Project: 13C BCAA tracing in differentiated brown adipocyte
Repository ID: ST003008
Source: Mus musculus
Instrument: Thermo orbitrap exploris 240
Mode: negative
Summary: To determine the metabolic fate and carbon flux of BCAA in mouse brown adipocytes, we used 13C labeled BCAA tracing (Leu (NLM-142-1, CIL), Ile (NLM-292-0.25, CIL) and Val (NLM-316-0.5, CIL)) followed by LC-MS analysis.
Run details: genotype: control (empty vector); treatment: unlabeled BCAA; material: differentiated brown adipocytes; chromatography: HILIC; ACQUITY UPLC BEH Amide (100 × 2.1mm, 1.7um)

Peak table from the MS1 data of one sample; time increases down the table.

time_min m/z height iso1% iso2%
6.99 171.0063 8.4e4 - -
6.99 487.1781 7.7e4 - -
7.01 155.0018 7.3e5 3 -
7.01 188.0564 5.9e5 - -
7.01 154.0622 4.8e5 - -
7.01 330.0767 2.1e5 - -
7.01 179.0381 1.4e5 10 -
7.01 196.9943 1.0e5 - -
7.01 189.0129 7.6e4 - -
7.02 146.9660 9.8e5 - -
7.02 172.9579 7.0e5 - -
7.02 193.0354 6.3e5 7 -
7.02 278.0006 1.7e5 - -
7.02 143.9914 1.1e5 - -
7.02 232.9791 9.5e4 - -
7.02 154.9474 9.1e4 - -
7.04 194.9059 3.3e5 - -
7.04 235.9536 2.7e5 - -
7.04 313.9311 1.1e5 19 -
7.05 135.9804 1.1e5 - -
7.06 318.0765 4.3e5 - -
7.06 443.1405 2.3e5 - -
7.06 103.0401 1.6e5 - -
7.06 410.9871 1.2e5 - -
7.06 344.9577 8.1e4 - -
7.08 151.0612 1.1e6 7 -
7.08 298.1145 1.0e6 16 -
7.08 182.0223 7.0e5 - -
7.08 118.0510 6.9e5 - -
7.08 284.0988 6.2e5 11 -
7.08 131.0462 5.9e5 - -
7.08 104.0353 5.1e5 - -
7.08 217.0030 4.8e5 - -
7.08 311.1099 4.5e5 - -
7.08 305.0232 4.3e5 - -
7.08 173.0932 3.5e5 - -
7.08 246.9812 3.3e5 - -
7.08 377.0852 2.5e5 - -
7.08 321.0805 2.2e5 - -
7.08 165.0404 2.0e5 - -
7.08 345.0151 1.9e5 - -
7.08 387.0258 1.9e5 - -
7.08 328.9846 1.8e5 - -
7.08 251.0149 1.8e5 - -
7.08 299.0063 1.6e5 - -
7.08 208.0284 1.6e5 - -
7.08 353.1562 1.4e5 - -
7.08 253.0565 1.2e5 - -
7.08 85.0295 1.2e5 - -
7.08 169.0118 1.2e5 - -
7.08 333.1305 1.2e5 - -
7.08 184.0285 1.1e5 - -
7.08 403.0829 1.0e5 - -
7.08 184.9379 9.8e4 - -
7.08 381.0089 9.6e4 - -
7.08 78.9585 9.1e4 - -
7.08 258.9824 9.0e4 - -
7.08 236.0655 7.9e4 - -
7.09 547.1687 8.7e5 23 -
7.09 222.0620 7.7e5 - -
7.09 278.0259 7.0e5 - -
7.09 366.1085 7.0e5 - -
7.09 341.1084 7.0e5 - -
7.09 283.0299 6.5e5 - -
7.09 87.0087 6.3e5 - -
7.09 114.0197 4.7e5 - -
7.09 199.0013 4.7e5 - -
7.09 130.0510 4.5e5 - -
7.09 261.0592 3.7e5 - -
7.09 401.1298 3.7e5 - -
7.09 404.1043 3.4e5 - -
7.09 156.9908 3.4e5 - -
7.09 115.0037 3.3e5 - -
7.09 281.0045 3.0e5 - -
7.09 334.1258 2.8e5 - -
7.09 236.0775 2.7e5 - -
7.09 203.0743 2.7e5 - -
7.09 263.0125 2.7e5 - -
7.09 191.0197 2.6e5 - -
7.09 200.0330 2.5e5 - -
7.09 196.0227 2.4e5 - -
7.09 203.0867 2.3e5 - -
7.09 177.0404 2.2e5 - -
7.09 325.0769 2.2e5 - -
7.09 99.0087 2.2e5 - -
7.09 324.0510 2.1e5 - -
7.09 343.0619 2.1e5 - -
7.09 163.0249 2.0e5 - -
7.09 221.0667 1.9e5 - -
7.09 159.0299 1.9e5 - -
7.09 282.0336 1.9e5 - -
7.09 546.1725 1.8e5 - -
7.09 365.0894 1.7e5 - -
7.09 344.1014 1.6e5 - -
7.09 158.0095 1.5e5 - -
7.09 487.1780 1.5e5 - -
7.09 260.9803 1.4e5 - -
7.09 204.9706 1.4e5 - -
7.09 331.0447 1.3e5 - -
7.09 166.9837 1.1e5 - -
7.09 286.9738 1.1e5 - -
7.09 116.0354 1.0e5 - -
7.09 190.0364 1.0e5 - -
7.09 427.0185 9.4e4 - -
7.09 483.1331 9.2e4 - -
7.09 262.9553 9.0e4 - -
7.09 125.0245 9.0e4 - -
7.09 71.0138 9.0e4 - -
7.09 442.0318 8.6e4 - -
7.09 113.0245 8.5e4 - -
7.11 155.0018 8.8e5 - -
7.11 146.0438 7.2e5 - -
7.11 116.9286 2.1e5 - -
7.11 463.0933 2.1e5 - -
7.11 156.0303 1.8e5 - -
7.11 324.0939 1.7e5 - -
7.11 269.0879 1.6e5 - -
7.11 166.9751 1.2e5 - -
7.11 303.9975 1.0e5 - -
7.11 96.9696 9.8e4 - -
7.11 112.0404 8.6e4 - -
7.11 491.0146 8.4e4 - -
7.12 231.0623 7.1e5 - -
7.12 250.0309 6.1e5 - -
7.12 784.1499 2.7e5 - -
7.12 278.9814 2.5e5 - -
7.12 416.1407 2.2e5 - -
7.12 112.0517 8.6e4 - -
7.14 112.9856 1.1e6 - -
7.14 228.0490 5.4e5 - -
7.14 119.0350 4.3e5 - -
7.14 361.0066 1.3e5 - -
7.14 368.0360 1.0e5 - -
7.15 562.0922 1.0e6 19 -
7.15 506.0981 9.4e5 - -
7.15 168.0278 8.5e5 7 -
7.15 359.0442 6.9e5 12 -
7.15 293.0992 4.8e5 - -
7.15 331.0552 4.7e5 - -
7.15 136.9646 4.5e5 - -
7.15 245.9712 4.3e5 - -
7.15 528.0800 3.7e5 - -
7.15 181.9860 3.4e5 - -
7.15 353.0364 3.2e5 - -
7.15 98.0247 3.1e5 - -
7.15 231.0235 3.0e5 - -
7.15 183.9707 2.5e5 - -
7.15 320.0113 2.2e5 - -
7.15 336.0510 2.1e5 - -
7.15 147.0430 1.5e5 - -
7.15 375.0183 1.3e5 - -
7.15 130.9987 8.7e4 - -
7.15 346.0538 8.2e4 - -
7.16 103.0037 8.1e5 - -
7.16 194.9059 3.0e5 - -
7.16 367.0561 3.0e5 - -
7.16 451.1140 2.8e5 - -
7.16 305.0451 2.5e5 - -
7.16 160.0251 2.1e5 - -
7.16 78.9590 1.3e5 - -
7.16 243.0622 1.1e5 - -
7.16 331.0719 1.1e5 - -
7.16 307.1148 1.0e5 - -
7.16 320.0559 9.2e4 - -
7.16 126.9051 7.9e4 - -
7.16 286.0505 7.8e4 - -
7.18 497.0936 9.1e5 - -
7.18 475.1116 7.5e5 19 -
7.18 519.0755 2.4e5 - -
7.18 307.0747 2.0e5 - -
7.18 321.0876 1.9e5 - -
7.18 272.0890 1.8e5 - -
7.18 125.9003 1.7e5 - -
7.18 214.8330 9.8e4 - -
7.18 212.8348 9.5e4 - -
7.19 635.1425 1.1e6 20 -
7.19 613.1606 8.9e5 - -
7.19 657.1246 4.4e5 - -
7.19 235.9916 3.9e5 - -
7.19 114.9363 3.6e5 - -
7.19 350.0399 1.9e5 - -
7.19 279.0350 1.7e5 - -
7.19 410.0612 1.5e5 - -
7.19 116.9345 1.5e5 - -
7.19 344.0319 1.3e5 - -
7.19 125.8991 1.1e5 - -
7.19 327.0018 1.0e5 - -
7.19 391.0538 9.8e4 - -
7.19 432.0430 9.3e4 - -
7.19 168.9893 8.6e4 - -
7.21 302.0495 2.5e5 - -
7.21 438.0822 2.1e5 - -
7.21 324.0315 1.3e5 - -
7.22 71.0138 8.0e5 3 -
7.22 462.0800 6.8e5 15 -
7.22 484.0618 5.5e5 - -
7.22 386.9689 4.4e5 - -
7.22 445.0210 4.2e5 - -
7.22 72.9931 3.8e5 - -
7.22 236.9992 3.7e5 - -
7.22 267.0359 2.6e5 - -
7.22 215.0173 2.1e5 - -
7.22 304.9919 1.9e5 - -
7.22 202.0734 1.9e5 - -
7.22 467.0030 1.7e5 - -
7.22 203.0742 1.6e5 - -
7.22 332.9817 1.6e5 - -
7.22 570.0758 1.4e5 - -
7.22 154.9963 1.1e5 - -
7.22 309.9912 1.1e5 - -
7.22 252.9732 8.3e4 - -
7.24 444.0371 2.2e5 - -
7.24 466.0189 1.5e5 - -
7.24 416.0218 1.4e5 - -
7.24 461.0959 1.2e5 - -
7.25 112.9856 1.0e6 - -
7.25 314.9654 6.2e5 - -
7.25 331.9479 3.0e5 - -
7.25 310.0158 2.9e5 - -
7.25 443.0530 2.0e5 - -
7.25 331.9977 1.5e5 - -
7.25 483.0779 1.4e5 - -
7.25 313.9691 1.4e5 - -
7.25 301.0656 9.7e4 - -
7.27 287.0498 8.2e5 10 -
7.27 214.0333 3.4e5 - -
7.27 309.0318 3.3e5 - -
7.27 232.9396 1.8e5 - -
7.27 619.0699 1.5e5 - -
7.27 442.0690 1.3e5 - -
7.28 154.0122 2.1e5 - -
7.28 331.0138 1.8e5 9 -
7.28 251.9893 1.0e5 - -
7.29 236.0153 5.7e5 8 -
7.29 203.0309 1.0e5 - -
7.31 217.9918 4.1e5 6 -
7.31 217.0078 3.2e5 - -
7.31 194.9058 2.8e5 - -
7.31 133.0332 1.2e5 - -
7.32 71.0139 2.4e5 - -
7.32 410.5633 2.2e5 - -
7.32 318.0185 2.0e5 - -
7.32 273.0382 1.7e5 - -
7.32 486.0433 1.5e5 - -
7.32 190.0357 9.2e4 - -
7.34 88.9879 8.4e4 - -
7.36 226.9963 1.2e5 - -
7.38 386.0330 1.6e5 - -
7.38 181.0094 8.5e4 - -
7.38 563.0323 8.4e4 - -
7.39 119.0350 3.7e5 - -
7.39 272.0542 2.9e5 - -
7.39 305.0233 1.1e5 - -
7.39 294.0362 9.0e4 - -
7.40 542.0809 2.1e5 14 -
7.40 246.9813 1.4e5 - -
7.40 263.0126 9.2e4 - -
7.42 146.9660 2.5e5 - -
7.42 223.0200 2.2e5 - -
7.43 534.0972 2.3e5 20 -
7.45 194.9058 5.5e5 - -
7.45 308.0560 2.7e5 - -
7.45 258.0385 2.7e5 - -
7.45 158.0094 1.0e5 - -
7.46 112.9857 8.7e5 - -
7.46 116.0353 1.2e5 - -
7.46 272.0889 9.5e4 - -
7.47 343.0688 5.7e5 10 -
7.47 425.0722 1.2e5 - -
7.47 365.0508 8.1e4 - -
7.49 236.9880 5.7e5 - -
7.49 101.0244 5.6e5 - -
7.49 374.0660 5.1e5 - -
7.49 455.0619 1.1e5 - -
7.50 353.0768 6.5e5 10 4
7.50 304.1152 2.6e5 - -
7.50 403.5553 1.7e5 30 -
7.50 375.0588 1.3e5 28 -
7.50 399.0459 1.2e5 - -
7.50 320.0560 9.5e4 - -
7.50 356.8812 8.7e4 - -
7.51 78.9590 4.9e5 - -
7.51 188.9626 1.7e5 - -
7.51 266.9401 1.2e5 - -
7.51 296.9735 1.1e5 - -
7.51 243.0987 9.2e4 - -
7.53 192.9883 3.1e5 - -
7.53 274.9916 1.4e5 - -
7.53 240.8708 1.4e5 - -
7.53 244.9598 8.5e4 - -
7.53 234.8722 8.1e4 - -
7.53 232.9790 7.8e4 - -
7.54 134.0176 8.1e5 - -
7.54 313.9311 1.8e5 22 12
7.54 195.9059 1.3e5 11 -
7.54 482.1450 1.2e5 22 -
7.54 236.9531 1.2e5 - -
7.54 307.1149 9.4e4 - -
7.54 219.0622 9.3e4 - -
7.56 194.9059 8.6e5 - -
7.56 235.9536 5.9e5 - -
7.56 172.9579 5.6e5 - -
7.56 440.1323 4.3e5 14 -
7.56 154.0622 2.7e5 9 -
7.56 225.0994 2.0e5 - -
7.56 278.0006 1.5e5 - -
7.56 272.8833 1.5e5 - -
7.56 219.5626 1.4e5 - -
7.56 288.9498 1.0e5 - -
7.56 208.9346 8.1e4 - -
7.57 238.8701 9.3e4 - -
7.57 237.8712 9.0e4 - -
7.57 154.9474 8.8e4 - -
7.57 196.9943 8.5e4 - -
7.58 88.9880 5.5e5 - -
7.60 155.0018 8.8e5 - -
7.60 96.9598 8.3e5 - -
7.60 216.9087 1.4e5 - -
7.61 563.1239 6.7e5 20 7
7.61 346.0553 5.4e5 11 -
7.61 270.9254 3.0e5 - -
7.61 200.9452 2.4e5 - -
7.61 238.8915 2.1e5 - -
7.61 537.0969 1.9e5 - -
7.61 635.0644 1.7e5 - -
7.61 260.8733 1.3e5 - -
7.61 350.8829 1.1e5 - -
7.61 230.9346 7.8e4 - -
7.62 336.8590 5.8e5 - -
7.62 444.0231 2.2e5 - -
7.62 429.0580 2.1e5 - -
7.62 661.0913 1.8e5 - -
7.62 456.8080 1.6e5 - -
7.62 178.9632 1.2e5 - -
7.62 96.9574 1.1e5 - -
7.62 143.0347 1.1e5 - -
7.62 541.9908 8.8e4 - -
7.64 176.9169 1.1e6 - -
7.64 314.8770 9.0e5 - -
7.64 254.8944 6.7e5 - -
7.64 292.8951 4.6e5 - -
7.64 119.0350 4.3e5 7 -
7.64 98.9643 3.2e5 - -
7.64 434.8261 3.2e5 - -
7.64 259.8395 3.0e5 - -
7.64 97.9595 2.6e5 - -
7.64 412.8440 2.6e5 - -
7.64 218.9052 2.5e5 - -
7.64 232.8834 1.7e5 - -
7.64 281.0584 1.2e5 - -
7.64 316.8729 1.2e5 - -
7.64 203.0741 1.0e5 - -
7.64 330.8420 9.1e4 - -
7.64 79.9573 8.7e4 - -
7.64 275.0217 8.0e4 - -
7.65 302.5337 6.5e5 19 -
7.65 196.8854 2.4e5 - -
7.65 300.0396 1.5e5 - -
7.65 175.9370 1.3e5 - -
7.65 234.9320 1.2e5 - -
7.65 230.9817 1.0e5 - -
7.65 203.0869 8.1e4 - -
7.67 143.0350 9.2e5 5 -
7.67 252.9148 6.5e5 - -
7.67 251.9586 4.0e5 - -
7.67 328.9408 3.5e5 - -
7.67 125.0245 3.0e5 - -
7.67 726.0241 2.9e5 - -
7.67 252.9426 2.8e5 - -
7.67 346.9506 2.6e5 - -
7.67 179.0561 2.4e5 - -
7.67 99.0451 2.1e5 - -
7.67 279.9535 1.1e5 - -
7.68 270.9318 6.8e5 - -
7.68 352.0451 3.9e5 - -
7.68 628.0564 3.5e5 - -
7.68 270.9697 2.8e5 - -
7.68 153.9911 2.4e5 - -
7.68 390.9907 2.1e5 - -
7.68 290.9559 2.1e5 - -
7.68 496.0740 1.9e5 - -
7.68 270.9776 1.2e5 - -
7.68 348.9085 1.2e5 - -
7.68 306.9627 1.1e5 - -
7.68 224.9805 8.8e4 - -
7.70 151.0612 1.1e6 - -
7.70 341.0039 1.1e6 - -
7.70 305.0281 9.0e5 - -
7.70 261.0018 5.4e5 - -
7.70 168.9908 5.1e5 - -
7.70 248.9838 4.9e5 - -
7.70 402.9865 3.8e5 - -
7.70 96.9696 3.4e5 - -
7.70 834.1159 3.3e5 25 -
7.70 760.0690 2.8e5 20 -
7.70 308.9784 2.7e5 - -
7.70 253.0096 2.5e5 - -
7.70 400.9709 2.4e5 - -
7.70 326.0050 2.2e5 - -
7.70 303.0124 2.2e5 - -
